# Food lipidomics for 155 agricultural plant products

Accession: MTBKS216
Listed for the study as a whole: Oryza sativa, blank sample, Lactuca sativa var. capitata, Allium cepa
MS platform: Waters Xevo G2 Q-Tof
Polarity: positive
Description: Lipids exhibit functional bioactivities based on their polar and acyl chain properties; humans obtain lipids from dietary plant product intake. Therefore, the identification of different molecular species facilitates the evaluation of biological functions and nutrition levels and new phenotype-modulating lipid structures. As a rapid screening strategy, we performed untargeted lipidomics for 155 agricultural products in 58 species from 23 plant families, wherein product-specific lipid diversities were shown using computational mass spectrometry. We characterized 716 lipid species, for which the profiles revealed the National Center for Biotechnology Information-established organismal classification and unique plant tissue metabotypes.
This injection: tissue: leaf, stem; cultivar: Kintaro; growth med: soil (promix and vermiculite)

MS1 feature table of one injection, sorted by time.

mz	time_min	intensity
188.955	11.40	7.1e2
710.474	11.40	5.3e2
199.169	11.40	4.7e2
111.095	11.41	8.2e2
450.357	11.41	5.3e2
183.150	11.42	7.8e2
158.157	11.42	6.1e2
1046.956	11.42	4.4e2
167.036	11.42	3.7e2
716.511	11.42	3.8e2
427.374	11.43	4.3e2
151.122	11.43	5.7e2
714.508	11.43	4.5e2
125.108	11.43	6.2e2
301.218	11.43	3.9e2
121.122	11.44	4.6e2
338.341	11.44	4.0e2
871.589	11.44	5.3e2
279.159	11.44	3.3e2
147.932	11.45	9.6e2
151.095	11.45	4.5e2
156.126	11.45	3.4e2
710.473	11.45	3.7e2
893.538	11.46	6.4e2
450.360	11.46	5.0e2
1196.123	11.46	5.2e2
156.140	11.47	4.2e2
409.381	11.47	4.2e2
141.095	11.47	4.5e2
712.495	11.47	3.7e2
137.110	11.48	3.8e2
693.449	11.48	3.6e2
1196.151	11.48	6.1e2
170.129	11.49	1.5e3
871.579	11.49	8.3e2
301.215	11.49	5.6e2
139.126	11.49	5.3e2
170.153	11.49	4.1e2
207.158	11.49	3.9e2
142.119	11.49	3.6e2
1196.108	11.50	5.6e2
114.093	11.50	9.2e2
338.336	11.51	3.8e2
121.120	11.51	4.1e2
450.364	11.51	3.7e2
151.125	11.52	8.4e2
893.521	11.52	5.9e2
190.954	11.52	4.0e2
690.498	11.52	6.2e2
213.186	11.52	3.6e2
695.466	11.52	3.6e2
156.113	11.53	3.6e2
207.162	11.53	5.2e2
142.125	11.53	4.6e2
871.557	11.53	1.3e3
139.122	11.53	4.9e2
392.280	11.53	4.3e2
427.384	11.53	3.7e2
710.463	11.53	3.7e2
688.483	11.54	1.1e3
128.111	11.54	8.8e2
190.958	11.54	7.4e2
301.221	11.54	3.9e2
156.136	11.54	3.9e2
149.024	11.54	1.3e3
712.496	11.54	4.4e2
716.541	11.54	3.9e2
129.110	11.55	3.7e2
301.218	11.55	5.4e2
784.582	11.55	4.3e2
279.158	11.55	3.7e2
756.554	11.56	1.5e3
937.533	11.56	1.3e3
536.438	11.56	7.9e2
760.586	11.56	6.9e2
714.502	11.56	6.4e2
915.541	11.56	6.1e2
782.567	11.56	5.7e2
936.532	11.56	4.4e2
778.525	11.56	4.1e2
983.928	11.56	3.7e2
147.932	11.56	1.3e3
758.564	11.56	1.0e3
188.957	11.56	9.7e2
780.553	11.56	9.2e2
909.509	11.56	6.7e2
392.293	11.56	5.9e2
798.529	11.56	4.2e2
327.076	11.57	5.4e2
129.104	11.57	5.0e2
171.148	11.57	4.7e2
757.539	11.57	3.3e2
139.125	11.57	5.4e2
450.355	11.57	7.3e2
199.175	11.57	3.3e2
689.478	11.58	4.6e2
170.131	11.58	1.3e3
156.144	11.58	4.8e2
392.284	11.58	4.3e2
714.497	11.59	5.6e2
